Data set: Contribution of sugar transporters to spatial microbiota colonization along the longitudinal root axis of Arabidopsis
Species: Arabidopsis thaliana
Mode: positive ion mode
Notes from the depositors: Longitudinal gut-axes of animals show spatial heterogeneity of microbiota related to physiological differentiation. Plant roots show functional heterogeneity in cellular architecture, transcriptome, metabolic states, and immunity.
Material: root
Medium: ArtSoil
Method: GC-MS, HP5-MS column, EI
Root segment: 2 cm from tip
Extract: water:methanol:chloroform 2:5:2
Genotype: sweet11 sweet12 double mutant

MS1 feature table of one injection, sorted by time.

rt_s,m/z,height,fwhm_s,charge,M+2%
852,316.0,1.2e3,2,-,-
856,146.1,4.4e3,5,-,-
857,156.0,2.3e3,2,-,-
857,89.0,6.4e3,2,-,-
857,172.1,3.5e3,2,-,-
857,257.0,2.0e3,3,-,-
857,113.0,1.9e3,3,-,-
857,104.0,1.6e3,3,-,-
857,332.0,1.6e3,2,-,-
857,99.0,1.5e3,3,-,-
857,233.0,1.4e3,2,-,-
857,90.0,1.1e3,3,-,-
857,103.0,9.6e3,3,-,-
857,117.0,8.5e3,3,-,-
857,231.0,6.8e3,2,-,-
857,247.0,4.5e3,4,1,-
857,204.0,4.3e3,2,-,-
857,215.1,2.3e3,2,-,-
857,200.0,2.3e3,3,-,-
857,119.0,2.2e3,3,-,-
857,264.0,2.1e3,2,-,-
857,163.0,2.0e3,2,-,-
857,230.0,1.9e3,2,-,-
857,216.0,1.9e3,2,-,-
857,319.0,1.5e3,3,1,17
857,272.0,1.4e3,2,-,-
857,201.0,1.2e3,3,-,-
857,406.1,1.2e3,2,1,24
857,289.0,1.2e3,2,-,-
857,83.0,1.2e3,6,-,-
857,186.0,1.2e3,3,-,-
857,176.9,1.2e3,3,-,-
857,217.1,8.9e3,3,-,-
857,143.0,6.2e3,3,1,21
857,101.0,4.3e3,3,-,-
857,191.1,4.1e3,3,-,-
857,189.0,4.1e3,3,-,-
857,116.0,4.0e3,2,-,-
857,218.1,3.6e3,3,-,-
857,176.0,3.2e3,2,-,-
857,214.0,2.8e3,2,-,-
857,142.0,2.3e3,3,-,-
857,288.1,2.1e3,2,-,-
857,232.0,2.1e3,2,-,-
857,188.0,2.0e3,4,-,-
857,102.0,1.9e3,3,-,-
857,228.0,1.9e3,2,-,-
857,261.0,1.6e3,2,-,-
857,226.0,1.2e3,2,-,-
857,347.1,1.2e3,2,-,-
857,378.1,1.2e3,2,-,-
857,202.0,1.1e3,3,-,-
857,205.1,3.5e3,3,-,-
857,244.1,2.3e3,2,-,-
857,258.0,2.2e3,2,-,-
857,190.0,1.6e3,3,-,-
857,203.0,1.5e3,3,-,-
857,234.1,1.3e3,2,-,-
857,259.0,1.1e3,2,-,-
857,422.1,1.1e3,2,-,-
858,304.0,1.2e3,2,-,-
859,226.9,1.1e3,2,-,-
859,275.1,1.7e3,2,-,-
859,210.9,1.2e3,2,-,-
859,160.0,1.1e3,5,-,-
862,146.1,4.1e3,6,-,-
862,264.1,6.7e3,2,1,12
862,279.0,1.7e3,2,-,-
862,192.0,1.3e3,3,-,-
863,281.0,2.8e3,2,1,-
863,159.0,1.1e3,3,-,-
863,242.0,2.6e3,2,-,-
863,243.1,2.0e3,2,-,-
863,221.1,6.6e3,2,1,13
863,295.1,2.4e3,2,1,28
863,335.1,2.4e3,7,-,-
863,219.0,2.0e3,3,-,-
863,67.0,1.6e3,2,-,-
864,270.0,1.2e3,3,-,-
864,271.0,1.1e3,5,-,-
864,307.0,1.1e3,2,1,-
865,345.1,1.4e3,3,-,-
866,155.9,1.6e3,2,-,-
866,213.0,6.3e3,2,1,-
866,129.0,8.4e3,2,-,-
866,227.1,1.6e3,2,-,-
866,202.0,1.2e3,2,-,-
868,179.0,2.4e3,2,-,-
870,316.1,7.5e3,2,1,17
870,176.0,1.2e3,2,-,-
870,246.0,2.0e3,2,-,-
870,245.1,4.0e3,2,-,-
870,231.0,1.7e3,4,-,-
872,291.1,1.1e3,2,-,-
872,277.1,3.7e3,2,-,-
872,364.2,2.3e3,2,-,-
872,172.0,1.8e3,3,-,-
872,263.0,1.5e3,3,-,-
872,242.0,1.1e3,2,-,-
872,202.0,1.3e3,3,-,-
872,278.0,1.2e3,2,-,-
872,335.1,3.1e3,1,1,19
875,275.1,9.2e3,2,1,-
875,305.1,5.9e3,2,1,-
875,221.0,2.7e3,3,-,-
875,301.1,1.6e3,2,-,-
875,366.1,1.2e3,2,-,-
875,294.0,1.1e3,2,-,-
875,247.1,7.0e3,2,1,13
875,292.1,6.7e3,2,-,-
875,220.1,4.3e3,2,-,-
875,435.2,2.4e3,2,1,21
875,293.1,2.4e3,2,-,-
875,169.0,1.9e3,2,-,-
875,163.0,1.7e3,2,-,-
875,271.0,1.3e3,2,-,-
875,129.0,6.8e3,2,-,-
875,319.1,5.2e3,2,1,21
875,229.0,3.6e3,2,-,-
875,335.1,3.6e3,2,1,15
875,365.1,2.7e3,2,-,-
875,145.0,1.9e3,2,-,-
875,345.1,1.5e3,2,-,-
875,361.1,1.4e3,2,1,-
875,233.0,1.3e3,2,-,-
875,375.1,1.1e3,2,-,-
876,157.0,9.5e3,2,-,-
876,204.1,8.7e3,2,-,-
876,117.0,7.9e3,3,-,-
876,259.1,7.3e3,2,-,-
876,159.0,6.5e3,2,-,-
876,191.0,6.1e3,2,1,-
876,102.0,6.0e3,2,-,-
876,263.1,4.5e3,2,-,-
876,89.0,3.3e3,3,-,-
876,85.0,3.3e3,2,-,-
876,231.0,3.1e3,2,-,-
876,141.0,2.6e3,2,-,-
876,144.0,2.4e3,2,-,-
876,113.0,1.8e3,3,-,-
876,156.0,1.7e3,2,-,-
876,208.0,1.5e3,3,-,-
876,285.9,1.3e3,2,-,-
876,270.0,1.2e3,3,-,-
876,273.0,1.1e3,2,-,-
876,197.0,1.1e3,2,-,-
876,291.1,1.1e3,3,-,-
876,227.0,1.1e3,2,-,-
876,202.1,9.6e3,2,-,-
876,262.1,8.9e3,2,-,-
876,132.0,8.5e3,2,-,-
876,101.0,8.0e3,2,-,-
876,99.0,7.9e3,2,-,-
876,116.0,7.7e3,2,-,-
876,203.0,5.8e3,2,-,-
876,115.0,5.8e3,2,-,-
876,242.1,5.7e3,2,-,-
876,143.0,5.7e3,2,-,-
876,158.0,5.0e3,2,-,-
876,318.1,4.9e3,2,-,-
876,288.1,4.8e3,2,-,-
876,86.0,4.7e3,2,-,-
876,260.1,4.3e3,2,-,-
876,175.1,4.2e3,2,-,-
876,215.1,4.1e3,2,-,-
876,302.1,3.8e3,2,-,-
876,200.1,3.2e3,2,-,-
876,303.1,3.1e3,2,-,-
876,329.1,3.0e3,2,-,-
876,216.1,3.0e3,2,-,-
876,257.0,3.0e3,2,-,-
876,230.0,2.9e3,2,-,-
876,199.0,2.9e3,2,-,-
876,114.0,2.6e3,2,-,-
876,142.0,2.4e3,4,-,-
876,155.0,2.3e3,2,-,-
876,228.0,2.2e3,1,-,-
876,160.0,2.2e3,2,-,-
876,285.1,2.1e3,2,-,-
876,185.0,2.0e3,2,-,-
876,289.0,1.9e3,2,-,-
876,161.0,1.7e3,2,-,-
876,241.0,1.7e3,2,-,-
876,213.0,1.4e3,2,-,-
876,304.1,1.3e3,2,-,-
876,341.0,1.3e3,2,-,-
876,150.9,1.2e3,2,-,-
876,246.1,5.4e3,2,-,-
876,186.1,4.4e3,2,-,-
876,84.0,4.0e3,2,-,-
876,315.1,3.9e3,2,-,-
876,277.1,3.9e3,3,-,-
876,70.0,3.2e3,2,-,-
876,314.1,3.0e3,2,-,-
876,198.0,1.9e3,2,-,-
876,214.0,1.8e3,2,-,-
876,232.0,1.5e3,2,-,-
876,264.1,1.4e3,2,-,-
876,272.0,1.4e3,2,-,-
876,278.1,1.3e3,2,-,-
876,176.0,1.2e3,2,-,-
876,170.0,1.1e3,2,-,-
876,119.0,1.7e3,11,-,-
877,364.1,2.4e3,2,-,-
878,430.2,3.4e3,2,-,-
878,403.2,3.3e3,2,1,21
878,503.2,3.8e3,2,1,24
880,229.0,1.7e3,2,-,-
881,236.0,1.2e3,1,-,-
881,191.1,7.0e3,2,1,14
882,146.1,2.5e3,2,-,-
882,295.0,1.1e3,2,1,23
884,468.1,1.2e3,2,1,-
885,234.1,9.3e3,2,-,-
885,87.0,3.0e3,2,-,-
885,84.0,2.6e3,3,-,-
885,261.1,1.7e3,2,-,-
885,248.0,1.5e3,2,-,-
885,111.0,1.3e3,3,-,-
885,98.0,1.3e3,3,-,-
885,112.0,1.2e3,4,-,-
885,374.1,8.5e3,2,1,-
885,172.0,6.3e3,2,-,-
885,173.0,6.3e3,2,-,-
885,145.0,5.5e3,2,-,-
885,128.0,5.2e3,2,-,-
885,276.1,5.2e3,2,-,-
885,333.1,3.6e3,2,-,-
885,270.1,3.4e3,2,-,-
885,358.1,3.0e3,2,-,-
885,169.0,2.7e3,2,-,-
885,188.0,2.7e3,3,-,-
885,345.1,2.7e3,2,-,-
885,88.0,2.3e3,2,-,-
885,178.0,2.0e3,2,-,-
885,316.1,1.9e3,2,-,-
885,336.1,1.7e3,2,-,-
885,168.0,1.7e3,2,-,-
885,178.9,1.3e3,2,-,-
885,100.0,9.7e3,3,-,-
885,101.0,9.3e3,2,-,-
885,300.1,8.6e3,2,1,-
885,244.1,8.0e3,2,-,-
885,246.1,7.7e3,2,-,-
885,269.1,6.7e3,2,-,-
885,275.1,6.5e3,2,-,-
885,102.0,6.3e3,2,-,-
885,114.0,5.9e3,2,-,-
885,83.0,5.7e3,2,-,-
885,142.0,5.5e3,2,-,-
885,343.1,5.4e3,2,-,-
885,202.1,5.4e3,2,-,-
885,186.1,5.3e3,2,-,-
885,215.1,5.2e3,2,-,-
885,344.1,5.1e3,2,-,-
885,116.0,5.1e3,2,-,-
885,245.1,4.7e3,2,-,-
885,132.0,4.6e3,3,-,-
885,115.0,4.6e3,2,-,-
885,366.2,4.6e3,2,1,-
885,302.1,3.9e3,2,-,-
885,265.1,3.6e3,2,1,18
885,242.1,3.0e3,2,-,-
885,235.1,2.9e3,2,-,-
885,259.0,2.9e3,2,-,-
885,106.0,2.8e3,3,-,-
885,228.1,2.6e3,2,-,-
885,214.1,2.6e3,2,-,-
885,260.0,2.6e3,2,-,-
885,304.1,2.3e3,2,-,-
885,200.0,2.3e3,2,-,-
885,170.0,2.2e3,2,-,-
885,209.0,2.2e3,3,-,-
885,141.0,2.1e3,2,-,-
885,448.2,2.1e3,2,-,-
885,155.0,2.0e3,3,-,-
885,61.0,2.0e3,4,-,-
885,151.0,1.9e3,3,-,-
885,176.0,1.8e3,2,-,-
885,359.1,1.6e3,2,-,-
885,342.1,1.6e3,2,-,-
885,241.0,1.5e3,3,-,-
885,195.9,1.4e3,2,-,-
885,257.1,1.3e3,3,-,-
885,185.0,1.2e3,2,-,-
885,198.0,1.2e3,2,-,-
885,254.0,1.1e3,2,-,-
885,249.0,1.1e3,2,-,-
885,350.1,1.1e3,2,-,-
885,177.0,8.3e3,2,-,-
885,203.1,7.6e3,2,-,-
885,376.2,7.1e3,2,1,16
885,175.0,6.3e3,2,-,-
885,210.1,5.7e3,2,1,18
885,243.1,5.2e3,2,-,-
885,466.3,4.9e3,2,1,-
885,332.1,4.6e3,2,-,-
885,135.0,4.6e3,3,-,-
885,464.2,4.3e3,2,1,-
885,256.1,4.1e3,2,-,-
885,247.1,3.9e3,2,-,-
885,268.1,3.6e3,2,-,-
885,331.1,3.4e3,2,-,-
885,113.0,2.8e3,3,-,-
885,82.0,2.7e3,2,-,-
885,144.0,2.5e3,2,-,-
885,187.0,2.5e3,2,-,-
885,99.0,2.4e3,3,-,-
885,97.0,2.3e3,3,-,-
885,390.1,2.3e3,2,-,-
885,67.0,2.2e3,2,-,-
885,330.1,2.2e3,2,-,-
885,334.1,2.1e3,2,-,-
885,290.1,1.8e3,2,-,-
885,271.1,1.7e3,2,-,-
885,432.2,1.7e3,2,-,-
885,433.2,1.6e3,2,-,-
885,303.0,1.5e3,2,-,-
885,554.3,1.4e3,2,1,-
885,346.1,1.4e3,2,-,-
885,422.2,1.4e3,2,-,-
885,360.1,1.3e3,2,-,-
885,389.1,1.3e3,2,-,-
885,286.0,1.2e3,2,-,-
885,152.0,1.2e3,2,-,-
885,272.0,1.2e3,2,-,-
885,449.2,1.2e3,2,-,-
885,81.0,1.1e3,5,-,-
885,240.1,2.1e3,2,-,-
885,434.2,1.1e3,2,-,-
885,236.1,1.1e3,2,-,-
885,393.1,1.1e3,2,-,-
888,128.1,5.9e3,2,-,-
888,434.2,1.9e3,2,-,-
888,230.1,6.8e3,2,-,-
888,200.1,3.2e3,2,-,-
888,329.1,1.7e3,2,-,-
888,313.2,1.4e3,2,-,-
888,228.1,3.0e3,2,-,-
888,86.0,2.6e3,2,-,-
888,176.0,2.0e3,2,-,-
888,273.1,1.6e3,2,-,-
888,140.0,2.5e3,2,-,-
889,188.0,3.7e3,2,-,-
889,518.3,2.4e3,2,1,-
889,428.1,1.4e3,2,-,-
889,403.1,1.5e3,2,-,-
889,155.0,2.2e3,2,-,-
889,303.0,1.5e3,2,-,-
889,154.0,5.9e3,2,-,-
889,254.1,2.5e3,2,-,-
892,242.0,1.3e3,2,-,-
892,145.0,1.4e3,4,-,-
893,299.2,4.4e3,2,-,-
893,300.1,1.6e3,4,-,-
894,210.1,2.1e3,2,-,-
894,175.0,2.1e3,4,-,-
894,169.0,1.6e3,2,-,-
894,228.0,1.4e3,2,-,-
894,246.1,1.6e3,2,-,-
894,232.0,1.2e3,2,-,-
894,189.0,7.9e3,2,-,-
894,89.0,5.2e3,2,-,-
894,221.0,2.7e3,3,1,24
894,177.0,2.1e3,2,-,-
894,293.1,1.7e3,2,1,-
894,172.0,1.6e3,3,-,-
894,185.9,1.5e3,2,-,-
894,273.1,1.3e3,1,-,-
894,307.1,5.1e3,2,-,-
894,233.1,5.0e3,2,-,-
894,201.1,4.9e3,2,-,-
894,191.0,4.8e3,2,1,-
894,277.1,4.5e3,2,-,-
894,230.1,3.3e3,2,-,-
894,190.0,2.6e3,2,-,-
894,231.1,2.5e3,2,-,-
894,163.0,2.4e3,2,1,-
894,203.0,1.9e3,2,-,-
894,214.0,1.9e3,2,-,-
894,308.1,1.8e3,2,-,-
894,278.1,1.8e3,2,-,-
894,243.0,1.7e3,3,-,-
894,268.0,1.7e3,3,-,-
894,274.0,1.6e3,2,-,-
894,245.0,1.3e3,3,-,-
894,244.1,1.2e3,3,-,-
894,173.0,1.2e3,2,-,-
894,216.1,1.2e3,2,-,-
894,332.0,1.1e3,3,-,-
894,186.9,1.1e3,3,-,-
895,305.1,4.4e3,2,-,-
895,291.1,4.4e3,2,1,-
895,235.0,3.3e3,2,1,13
895,234.1,2.2e3,2,-,-
895,306.1,1.8e3,3,-,-
895,83.0,1.5e3,4,-,-
895,376.1,1.3e3,2,-,-
895,215.0,1.2e3,2,-,-
895,337.1,1.1e3,2,-,-
